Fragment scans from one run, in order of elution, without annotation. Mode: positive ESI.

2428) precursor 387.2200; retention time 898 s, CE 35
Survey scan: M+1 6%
- > 30 %: 203.122 271.946 254.076 369.439
- 10–30 %: 187.015 288.240 377.769 378.662
- ≤ 10 %: 368.835 215.109 270.141 370.116 372.443 211.097 285.765 343.370 268.139 341.274

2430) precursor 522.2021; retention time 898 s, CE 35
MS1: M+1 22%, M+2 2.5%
- > 30 %: 486.984 505.022 324.927
- 10–30 %: 504.356 503.328 342.806
- ≤ 10 %: 486.117 512.878 373.192 485.247 162.976 513.839 478.372

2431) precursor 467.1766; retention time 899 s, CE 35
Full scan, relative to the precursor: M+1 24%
- > 30 %: 449.194 320.108 431.157
- 10–30 %: 403.276 302.108
- ≤ 10 %: 205.116 458.002 263.110 217.023 421.269 364.343 284.046 385.332 447.988 187.083 303.108

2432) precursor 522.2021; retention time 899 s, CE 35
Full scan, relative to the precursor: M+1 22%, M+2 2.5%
- > 30 %: 488.060 505.461 506.262 504.540 487.384 514.115 435.349
- 10–30 %: 326.015 324.994 261.179 407.319 436.454 414.370 373.244 486.287
- ≤ 10 %: 479.241 342.318 485.267

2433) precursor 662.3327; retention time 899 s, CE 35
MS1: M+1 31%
- > 30 %: 644.417 436.232 418.305 645.482 557.324
- 10–30 %: 627.315 443.197 539.475 419.320 476.278 626.262 400.220 425.159
- ≤ 10 %: 540.392 549.513 514.338 609.242 383.117

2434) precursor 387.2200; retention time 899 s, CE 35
- > 30 %: 203.116 369.358 254.090 187.126 272.038 288.286
- 10–30 %: 377.711 253.217 270.326
- ≤ 10 %: 370.243 378.790 274.176 256.238 217.274 297.310 222.966 353.024 311.190

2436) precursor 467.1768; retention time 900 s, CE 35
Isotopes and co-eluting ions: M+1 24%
- > 30 %: 449.173 320.199 431.270
- 10–30 %: 403.282 302.106 205.108
- ≤ 10 %: 217.164 263.022 457.966 170.030 303.203 456.954 421.291

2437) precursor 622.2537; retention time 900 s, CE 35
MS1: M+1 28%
- > 30 %: 324.886 486.819 604.379
- 10–30 %: 603.357 528.540 378.265 342.715 504.841 585.127
- ≤ 10 %: 605.304 612.469 435.036 529.366 377.224 516.329 578.123 379.181 428.402

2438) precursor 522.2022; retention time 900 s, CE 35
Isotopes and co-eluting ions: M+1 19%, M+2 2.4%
- > 30 %: 487.902 506.056 505.291
- 10–30 %: 513.686 504.446 487.139 435.388 324.916 325.925 514.431 447.135 342.381
- ≤ 10 %: 374.143 360.237 429.372 290.216 294.294 452.094

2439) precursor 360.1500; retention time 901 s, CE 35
- > 30 %: 213.021 343.280
- 10–30 %: 229.152 342.326 324.879 185.115 228.238 212.167
- ≤ 10 %: 326.078 148.027 227.141 210.958 129.115 351.318 243.170 260.127 147.020 183.097

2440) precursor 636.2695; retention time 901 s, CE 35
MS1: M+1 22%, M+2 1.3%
- > 30 %: 324.909 619.504 487.012 325.851 488.004
- 10–30 %: 516.667 618.388 593.055 620.603 288.946 504.885 491.397 245.136 342.882 603.362 610.334 601.348 521.086

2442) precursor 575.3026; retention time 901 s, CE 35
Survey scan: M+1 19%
- > 30 %: 557.268 443.229
- 10–30 %: 349.243 331.144 558.293
- ≤ 10 %: 217.065 425.245 342.248 234.111 313.189 227.121 539.281 540.320 330.151 462.332 415.357 444.195

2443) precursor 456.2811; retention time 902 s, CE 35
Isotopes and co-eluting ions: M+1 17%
- > 30 %: 244.129
- 10–30 %: 245.199
- ≤ 10 %: 227.183

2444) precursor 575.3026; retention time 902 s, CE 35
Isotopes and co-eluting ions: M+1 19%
- > 30 %: 557.332 443.222 558.273 349.153
- 10–30 %: 331.159 444.257
- ≤ 10 %: 342.232 425.204 216.997 559.301 313.143 234.102 540.360 350.237 539.380 227.069 330.044 332.273

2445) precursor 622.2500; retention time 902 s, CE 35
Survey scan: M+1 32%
- > 30 %: 324.835 487.085
- 10–30 %: 604.373 603.436 288.911 528.124 529.072 612.626 450.431 489.166 343.118 486.450 548.488
- ≤ 10 %: 578.996 605.415 300.271 503.418 586.423

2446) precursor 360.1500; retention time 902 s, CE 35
- > 30 %: 212.928 343.221
- 10–30 %: 342.302 324.851 229.132 185.120
- ≤ 10 %: 227.143 341.391 350.411 326.173 148.050 211.156 147.023 162.853 246.254 351.044

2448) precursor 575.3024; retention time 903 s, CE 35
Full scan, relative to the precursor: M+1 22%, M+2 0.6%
- > 30 %: 557.303 443.221 349.100
- 10–30 %: 331.137 558.395 342.309 217.075
- ≤ 10 %: 425.220 234.171 313.243 540.408 227.037 415.122 330.051 539.453 332.176 462.274

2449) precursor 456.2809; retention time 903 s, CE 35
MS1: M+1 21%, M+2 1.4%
- > 30 %: 244.126
- ≤ 10 %: 245.157 227.096

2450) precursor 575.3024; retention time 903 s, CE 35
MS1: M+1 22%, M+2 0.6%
- > 30 %: 557.336 443.225 558.280 349.113
- 10–30 %: 444.231 331.148
- ≤ 10 %: 342.224 425.196 217.056 559.315 540.291 539.366 234.130 313.220 332.214 350.250 330.158 415.274

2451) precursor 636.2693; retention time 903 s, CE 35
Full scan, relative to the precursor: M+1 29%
- > 30 %: 324.902 619.446 325.910 487.963 486.961
- 10–30 %: 618.450 620.278 491.242 244.188 601.274 358.071 518.283 504.890
- ≤ 10 %: 359.304 628.689 603.107 602.241 247.198

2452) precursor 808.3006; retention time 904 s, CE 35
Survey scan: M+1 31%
- > 30 %: 790.514 692.528 789.445 791.361
- 10–30 %: 634.753 763.389 771.895 353.240 746.275 706.786 709.811 355.898 693.804 700.041 772.713 557.197 282.026 691.374

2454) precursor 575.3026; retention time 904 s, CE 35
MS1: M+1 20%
- > 30 %: 557.368 443.293
- 10–30 %: 349.173 558.322 331.138
- ≤ 10 %: 425.172 342.214 216.971 313.112 539.195 234.163 415.209 227.123 540.206 462.343 444.331 556.294 330.058

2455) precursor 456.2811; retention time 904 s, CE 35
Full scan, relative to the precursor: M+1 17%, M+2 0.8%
- > 30 %: 244.122
- 10–30 %: 245.117

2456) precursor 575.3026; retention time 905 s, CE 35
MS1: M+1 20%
- > 30 %: 557.304 443.231 558.302 349.155
- 10–30 %: 331.138 444.331 342.147
- ≤ 10 %: 216.968 540.334 234.198 425.214 350.211 559.317 313.150 539.415 332.137 227.133 330.091

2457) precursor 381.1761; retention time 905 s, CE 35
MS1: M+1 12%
- > 30 %: 249.035
- 10–30 %: 221.157
- ≤ 10 %: 363.247 362.317 261.036 132.967 364.229

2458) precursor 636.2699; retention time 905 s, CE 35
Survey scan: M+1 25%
- > 30 %: 324.883 487.958 326.022 487.013 619.463 618.679
- 10–30 %: 491.261 620.309 324.282 295.354 244.151 342.398 603.181 506.005 505.222 270.859 601.442
- ≤ 10 %: 628.259

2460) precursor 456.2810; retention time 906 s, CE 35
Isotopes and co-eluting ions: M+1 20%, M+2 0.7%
- > 30 %: 244.131
- ≤ 10 %: 227.199

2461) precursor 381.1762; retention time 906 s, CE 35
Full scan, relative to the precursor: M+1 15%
- > 30 %: 248.988
- 10–30 %: 221.069
- ≤ 10 %: 363.145 362.134 132.975 261.054 364.262 262.167

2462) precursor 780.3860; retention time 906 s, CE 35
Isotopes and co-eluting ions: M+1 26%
- > 30 %: 437.278 762.382
- 10–30 %: 744.476 675.445
- ≤ 10 %: 419.274 554.367 536.426 332.161 225.064 243.167 718.503 736.430 344.187

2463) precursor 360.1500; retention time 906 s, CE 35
- > 30 %: 213.035 343.199 342.341 229.124
- 10–30 %: 185.135 228.137 212.244 325.098 148.039
- ≤ 10 %: 226.960 326.154 244.124 147.021 226.185 199.061 211.065 246.180 243.031

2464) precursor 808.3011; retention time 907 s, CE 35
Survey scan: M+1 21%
- > 30 %: 789.446 790.441 692.610 791.406 304.215 642.434 780.365 771.364 772.290
- 10–30 %: 652.394 381.308 673.558 648.916 492.413 745.305 748.343 544.494 714.379

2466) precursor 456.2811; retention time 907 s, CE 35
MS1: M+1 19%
- > 30 %: 244.121
- ≤ 10 %: 227.157

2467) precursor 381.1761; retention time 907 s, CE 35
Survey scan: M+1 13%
- > 30 %: 249.096
- 10–30 %: 221.096
- ≤ 10 %: 362.189 363.158 261.011 133.049 364.211 262.124 272.252 217.124

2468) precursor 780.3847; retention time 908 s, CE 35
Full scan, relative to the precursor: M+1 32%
- > 30 %: 437.352 762.407
- 10–30 %: 675.309
- ≤ 10 %: 744.401 419.339 554.400 536.516 243.153 647.504 340.326 350.229 225.108 637.419 332.313

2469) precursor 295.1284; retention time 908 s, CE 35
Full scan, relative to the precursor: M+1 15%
- > 30 %: 147.958 277.149 119.960
- 10–30 %: 249.041 260.045 248.242
- ≤ 10 %: 129.992 285.735 286.740 218.977 219.948 283.858 259.041 251.102 191.998 272.213

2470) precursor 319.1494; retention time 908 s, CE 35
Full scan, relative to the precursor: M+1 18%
- > 30 %: 301.119 154.088
- 10–30 %: 274.885 283.224 286.907 201.929 257.286 254.108 212.112 259.813 255.097 290.276
- ≤ 10 %: 169.110 229.202 312.267 189.966 253.170 230.005

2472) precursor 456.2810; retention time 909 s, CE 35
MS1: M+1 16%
- > 30 %: 244.082
- ≤ 10 %: 227.093

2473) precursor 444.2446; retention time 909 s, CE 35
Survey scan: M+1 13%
- > 30 %: 426.267 427.280 203.049 242.145
- 10–30 %: 435.267
- ≤ 10 %: 214.174 224.017 435.998 244.176 245.080

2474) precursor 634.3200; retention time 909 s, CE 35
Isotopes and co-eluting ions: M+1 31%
- > 30 %: 244.181 358.233 617.418
- 10–30 %: 616.290 532.179 391.217 340.212
- ≤ 10 %: 341.378 324.149 227.153 599.640 487.809 625.075 488.414 499.301 517.259 471.398 541.281

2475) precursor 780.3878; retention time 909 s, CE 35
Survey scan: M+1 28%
- > 30 %: 437.353 762.423
- ≤ 10 %: 744.521 554.290 675.419 340.251 419.417 662.659 332.242 225.156 322.318 350.326

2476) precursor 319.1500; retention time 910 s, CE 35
- > 30 %: 283.221 170.122 301.151 169.078 313.020
- 10–30 %: 309.891 204.061 200.940 230.266 158.004 262.821 206.067 265.240 299.795 154.136 191.798 246.055
- ≤ 10 %: 255.260

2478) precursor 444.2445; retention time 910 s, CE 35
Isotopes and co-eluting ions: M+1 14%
- > 30 %: 426.252 427.176 203.141 242.079
- ≤ 10 %: 214.113 409.173 246.139 224.043 225.039 245.154 244.211 197.112 325.184 434.855

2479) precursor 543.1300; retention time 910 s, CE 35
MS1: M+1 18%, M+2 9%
- > 30 %: 358.210 525.437 526.408 430.274 396.302
- 10–30 %: 454.271 524.500 340.203 226.117 331.158 342.236 498.289 534.574 437.289 211.055
- ≤ 10 %: 315.262 533.710 507.494

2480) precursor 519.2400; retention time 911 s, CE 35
- > 30 %: 501.204 483.263 484.270 456.277
- 10–30 %: 502.314 370.269 371.271 388.069
- ≤ 10 %: 500.506 455.455 474.344 410.345 509.711 258.906 438.253 409.700 466.199 342.131

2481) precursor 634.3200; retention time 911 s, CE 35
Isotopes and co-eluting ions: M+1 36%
- > 30 %: 244.111 617.228 358.180
- 10–30 %: 532.241 616.230 340.211 391.229 341.147
- ≤ 10 %: 488.125 324.314 588.206 535.629 277.068 599.346 373.986 500.243 323.069 525.465

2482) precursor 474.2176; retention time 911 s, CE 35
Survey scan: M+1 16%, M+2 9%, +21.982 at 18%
- > 30 %: 456.412 465.058 357.325 385.239
- 10–30 %: 438.199 439.199 412.489 228.020 364.924 327.183 457.518 342.294 298.323 361.376 262.172 261.285
- ≤ 10 %: 230.934 242.150

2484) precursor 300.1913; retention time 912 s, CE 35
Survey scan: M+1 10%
- > 30 %: 187.068 211.031
- 10–30 %: 183.034
- ≤ 10 %: 282.133

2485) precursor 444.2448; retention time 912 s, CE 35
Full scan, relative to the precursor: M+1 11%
- > 30 %: 426.260 203.138 427.199 242.054
- ≤ 10 %: 245.103 425.431 435.290 214.105 224.079 339.286 435.952 418.221 197.140 244.026 409.477

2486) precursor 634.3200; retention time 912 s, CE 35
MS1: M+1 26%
- > 30 %: 244.118 358.248
- 10–30 %: 617.301 532.241 616.282 341.258 340.234
- ≤ 10 %: 391.230 488.304 613.975 599.506 460.167 625.108 325.322 625.730 324.385 521.451 568.357

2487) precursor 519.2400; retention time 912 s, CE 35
- > 30 %: 501.187 483.287 484.193
- 10–30 %: 456.152 502.201 370.088 388.128 371.172
- ≤ 10 %: 409.810 474.182 455.259 507.099 438.355 466.226 372.280 510.315 511.043 246.225

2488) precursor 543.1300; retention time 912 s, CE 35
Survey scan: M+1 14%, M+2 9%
- > 30 %: 358.276 526.268 525.358 396.191
- 10–30 %: 430.343 524.387 498.394 454.376 342.211
- ≤ 10 %: 508.432 472.113 314.920 368.101 497.446 507.553 331.245 509.505 280.181

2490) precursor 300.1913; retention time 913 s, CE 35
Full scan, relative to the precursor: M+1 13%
- > 30 %: 187.061 211.106
- 10–30 %: 183.007
- ≤ 10 %: 282.137

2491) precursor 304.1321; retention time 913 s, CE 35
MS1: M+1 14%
- > 30 %: 154.898 286.120
- 10–30 %: 126.986 175.064 287.104 215.103 149.959
- ≤ 10 %: 257.914 247.210 268.075 229.024 187.125 103.987 132.963 128.938 210.004

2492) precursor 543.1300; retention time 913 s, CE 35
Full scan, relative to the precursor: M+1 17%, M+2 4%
- > 30 %: 358.286 526.361 396.115 430.202
- 10–30 %: 525.432 211.116 524.359 342.305 498.322 437.213
- ≤ 10 %: 411.487 341.139 454.157 315.317 507.271 339.999 339.235 283.207

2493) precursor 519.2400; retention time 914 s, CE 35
- > 30 %: 501.198 483.367 484.313 456.232
- 10–30 %: 502.188 370.152 388.109 371.228 510.087
- ≤ 10 %: 410.009 246.002 474.283 455.180 453.301 333.200 384.057 354.235 438.142

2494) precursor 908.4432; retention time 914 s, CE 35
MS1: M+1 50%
- > 30 %: 437.266 890.449
- 10–30 %: 803.432 536.531 872.476
- ≤ 10 %: 419.371 891.419 691.370 551.410 472.323 765.507 530.472 862.438 501.306 390.156 552.406 619.326 655.713

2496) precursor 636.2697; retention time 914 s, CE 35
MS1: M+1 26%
- > 30 %: 325.058 486.866
- 10–30 %: 244.198 618.364 324.304 617.550
- ≤ 10 %: 358.348 245.235 343.044 504.862 359.310 271.130 341.261 619.357 288.902 517.303 533.324 503.398

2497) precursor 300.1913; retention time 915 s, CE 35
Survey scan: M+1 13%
- > 30 %: 187.042 211.000
- 10–30 %: 183.014
- ≤ 10 %: 282.185

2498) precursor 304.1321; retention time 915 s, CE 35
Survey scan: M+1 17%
- > 30 %: 154.975
- 10–30 %: 286.058 287.216 214.976 127.016 175.042 257.936 150.015
- ≤ 10 %: 247.141 268.183 259.116 229.120 209.990 103.985 187.136

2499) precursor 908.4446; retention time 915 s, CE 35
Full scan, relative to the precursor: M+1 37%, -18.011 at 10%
- > 30 %: 437.382 890.530
- 10–30 %: 803.458
- ≤ 10 %: 472.190 765.632 891.498 655.870 419.261 354.873 536.414 373.129 454.025 834.058 708.465 872.320 846.881 775.437 864.476

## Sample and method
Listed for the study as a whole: food metagenome, blank sample
MS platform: LTQ-FT (Thermo Fisher Scientific)
Run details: food: Natto; organism: food metagenome
Project: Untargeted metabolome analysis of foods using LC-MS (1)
